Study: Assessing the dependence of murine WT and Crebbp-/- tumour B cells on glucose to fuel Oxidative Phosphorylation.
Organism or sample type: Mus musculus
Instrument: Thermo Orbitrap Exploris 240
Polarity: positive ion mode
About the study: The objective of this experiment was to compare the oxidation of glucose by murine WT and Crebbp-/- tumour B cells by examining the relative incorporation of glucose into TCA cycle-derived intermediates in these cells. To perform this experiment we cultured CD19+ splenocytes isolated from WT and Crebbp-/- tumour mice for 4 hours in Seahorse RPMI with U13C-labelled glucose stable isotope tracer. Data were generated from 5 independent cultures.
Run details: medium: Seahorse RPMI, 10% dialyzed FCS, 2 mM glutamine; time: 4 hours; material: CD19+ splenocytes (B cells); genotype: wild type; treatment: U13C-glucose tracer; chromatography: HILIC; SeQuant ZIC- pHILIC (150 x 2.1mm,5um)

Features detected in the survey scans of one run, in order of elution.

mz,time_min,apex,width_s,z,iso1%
658.599,1.27,1.4e5,7,-,-
195.123,1.27,1.4e5,9,-,-
610.541,1.27,1.0e5,5,-,-
371.316,1.27,9.7e4,5,-,-
81.395,1.29,7.9e5,4,-,-
804.554,1.29,6.8e5,15,-,-
839.635,1.29,4.0e5,14,-,-
767.579,1.29,3.3e5,14,-,-
502.316,1.29,2.4e5,16,-,-
690.507,1.29,2.4e5,16,1,59
80.503,1.29,2.2e5,16,-,-
738.544,1.29,2.1e5,13,-,-
89.843,1.30,5.6e5,14,-,-
760.646,1.30,3.6e5,14,-,-
685.204,1.30,3.4e5,13,-,-
389.112,1.30,3.2e5,9,-,-
790.618,1.30,3.2e5,15,-,-
87.287,1.30,2.7e5,14,-,-
773.589,1.30,2.7e5,14,-,-
788.523,1.30,2.4e5,13,-,-
864.648,1.30,2.1e5,8,-,-
820.586,1.30,1.9e5,10,-,-
297.083,1.30,1.9e5,7,-,-
680.480,1.30,1.8e5,15,-,-
82.281,1.30,1.7e5,14,-,-
678.507,1.30,1.6e5,17,-,-
800.618,1.30,1.4e5,12,-,-
92.734,1.30,1.4e5,6,-,-
718.541,1.32,7.9e5,15,1,49
704.524,1.32,7.7e5,14,1,51
720.553,1.32,7.0e5,11,-,-
814.614,1.32,5.4e5,16,-,-
831.573,1.32,5.4e5,12,-,-
90.179,1.32,4.3e5,11,-,-
858.602,1.32,4.0e5,16,1,65
628.183,1.32,4.0e5,9,-,-
700.528,1.32,3.6e5,18,1,50
738.508,1.32,3.4e5,10,-,-
89.619,1.32,3.3e5,13,-,-
856.585,1.32,3.1e5,15,-,-
639.313,1.32,2.7e5,9,-,-
758.535,1.32,2.4e5,12,-,-
728.560,1.32,2.4e5,16,-,-
772.528,1.32,2.3e5,15,-,-
424.364,1.32,2.2e5,16,-,-
299.258,1.32,2.1e5,9,-,-
817.595,1.32,2.1e5,9,-,-
441.788,1.32,2.0e5,8,-,-
770.668,1.32,2.0e5,18,-,-
641.347,1.32,1.9e5,12,-,-
704.559,1.32,1.8e5,19,-,-
656.583,1.32,1.6e5,9,-,-
195.644,1.32,1.6e5,15,-,-
438.379,1.32,1.6e5,8,-,-
556.442,1.32,1.5e5,5,-,-
754.539,1.33,7.2e5,16,1,56
87.400,1.33,6.8e5,14,-,-
415.342,1.33,5.5e5,12,-,-
82.515,1.33,3.9e5,19,-,-
81.619,1.33,3.9e5,14,-,-
754.574,1.33,3.5e5,14,-,-
341.305,1.33,3.4e5,23,-,-
702.544,1.33,3.4e5,16,1,47
773.625,1.33,3.3e5,17,-,-
468.390,1.33,2.9e5,14,-,-
87.288,1.33,2.9e5,14,-,-
692.559,1.33,2.8e5,17,-,-
87.175,1.33,2.5e5,16,-,-
728.523,1.33,2.5e5,5,-,-
824.617,1.33,2.2e5,12,-,-
772.566,1.33,1.9e5,9,-,-
735.534,1.33,1.7e5,17,-,-
779.542,1.33,1.6e5,8,-,-
504.426,1.33,1.6e5,10,-,-
89.731,1.33,1.6e5,14,-,-
90.066,1.33,1.5e5,14,-,-
82.732,1.33,1.4e5,4,-,-
84.062,1.33,1.4e5,9,-,-
620.437,1.33,1.3e5,7,-,-
359.316,1.35,7.1e5,26,-,-
313.274,1.35,6.7e5,20,1,30
766.575,1.35,6.1e5,13,-,-
772.586,1.35,5.0e5,18,-,-
812.655,1.35,4.9e5,13,1,75
427.303,1.35,4.9e5,11,-,-
402.339,1.35,3.9e5,19,-,-
81.507,1.35,3.5e5,10,-,-
449.185,1.35,3.4e5,13,-,-
415.229,1.35,3.3e5,4,-,-
87.512,1.35,3.1e5,14,-,-
822.602,1.35,3.0e5,17,1,58
84.509,1.35,3.0e5,16,-,-
433.353,1.35,2.9e5,12,-,-
395.277,1.35,2.6e5,9,-,-
814.634,1.35,2.5e5,16,-,-
512.416,1.35,2.3e5,8,-,-
862.633,1.35,2.3e5,20,-,-
119.087,1.35,2.2e5,12,-,-
88.401,1.35,2.1e5,14,-,-
790.576,1.35,2.1e5,17,-,-
108.059,1.35,2.1e5,7,-,-
85.399,1.35,2.0e5,13,-,-
338.342,1.35,2.0e5,24,-,-
82.627,1.35,1.9e5,17,-,-
701.593,1.35,1.8e5,7,-,-
81.730,1.35,1.7e5,10,-,-
189.644,1.35,1.5e5,15,-,-
484.385,1.35,1.5e5,6,-,-
798.628,1.35,1.5e5,10,-,-
533.281,1.35,1.4e5,11,-,-
576.411,1.35,1.4e5,6,-,-
279.159,1.36,7.0e5,16,-,-
87.176,1.36,6.5e5,15,-,-
701.560,1.36,6.5e5,11,-,-
374.307,1.36,6.0e5,17,-,-
79.512,1.36,5.8e5,7,-,-
84.621,1.36,4.9e5,15,-,-
404.220,1.36,4.9e5,9,1,33
88.290,1.36,4.5e5,15,-,-
375.311,1.36,4.4e5,10,-,-
732.589,1.36,3.3e5,15,1,51
805.557,1.36,3.2e5,16,-,-
774.601,1.36,3.1e5,12,-,-
731.605,1.36,2.8e5,13,-,-
721.557,1.36,2.8e5,7,-,-
716.559,1.36,2.6e5,13,-,-
184.073,1.36,2.5e5,15,-,-
689.560,1.36,2.4e5,13,-,-
84.844,1.36,2.3e5,16,-,-
783.637,1.36,2.3e5,14,-,-
78.504,1.36,2.1e5,15,-,-
103.803,1.36,2.0e5,4,-,-
81.730,1.36,1.8e5,14,-,-
81.954,1.36,1.8e5,14,-,-
810.653,1.36,1.7e5,6,-,-
406.325,1.36,1.7e5,12,-,-
789.527,1.36,1.6e5,10,-,-
542.207,1.36,1.5e5,7,-,-
713.630,1.36,1.5e5,6,-,-
100.075,1.36,1.4e5,13,-,-
295.118,1.38,4.3e5,14,-,-
780.590,1.38,3.3e5,21,1,57
846.443,1.38,3.1e5,9,-,-
413.307,1.38,2.7e5,19,-,-
332.288,1.38,2.5e5,21,-,-
824.652,1.38,2.2e5,19,-,-
761.650,1.38,1.9e5,13,-,-
243.183,1.39,6.9e5,12,-,-
397.201,1.39,6.3e5,14,-,-
327.008,1.39,4.4e5,11,-,-
458.235,1.39,4.3e5,17,-,-
226.993,1.39,2.8e5,22,-,-
362.290,1.39,2.6e5,16,-,-
714.565,1.39,2.4e5,9,-,-
461.273,1.39,2.3e5,10,-,-
455.335,1.39,2.3e5,15,-,-
585.317,1.39,2.2e5,19,-,-
669.548,1.39,2.2e5,16,-,-
731.621,1.39,2.2e5,16,-,-
103.803,1.39,2.1e5,7,-,-
83.068,1.39,1.7e5,17,-,-
678.574,1.39,1.7e5,16,-,-
772.623,1.41,7.1e5,16,-,-
79.512,1.41,5.7e5,11,-,-
76.398,1.41,5.7e5,16,-,-
357.300,1.41,4.6e5,13,-,-
651.538,1.41,4.2e5,16,1,50
79.290,1.41,3.2e5,18,-,-
76.175,1.41,3.2e5,16,-,-
78.175,1.41,3.0e5,14,-,-
680.573,1.41,3.0e5,17,-,-
108.060,1.41,2.8e5,8,-,-
652.412,1.41,2.5e5,9,-,-
149.023,1.41,2.2e5,17,-,-
327.253,1.41,2.1e5,16,-,-
380.337,1.41,2.0e5,14,-,-
259.190,1.41,2.0e5,6,-,-
596.364,1.41,1.5e5,6,-,-
79.624,1.41,1.4e5,14,-,-
78.287,1.41,1.2e5,6,-,-
405.321,1.42,4.9e5,13,-,-
82.956,1.42,3.9e5,17,-,-
815.692,1.42,2.9e5,18,-,-
473.265,1.42,2.8e5,16,-,-
550.387,1.42,2.6e5,10,-,-
183.078,1.42,2.6e5,7,-,-
135.080,1.42,2.0e5,11,-,-
227.164,1.42,1.7e5,22,-,-
658.543,1.44,7.8e5,15,1,34
460.270,1.44,6.8e5,13,-,-
733.619,1.44,5.6e5,15,-,-
437.194,1.44,4.1e5,13,-,-
769.506,1.44,3.9e5,13,-,-
720.591,1.44,3.4e5,17,-,-
209.154,1.44,3.4e5,16,-,-
745.646,1.44,3.0e5,17,-,-
657.547,1.44,2.4e5,11,-,-
675.544,1.44,2.3e5,13,-,-
243.685,1.44,2.3e5,15,-,-
224.186,1.44,1.9e5,6,-,-
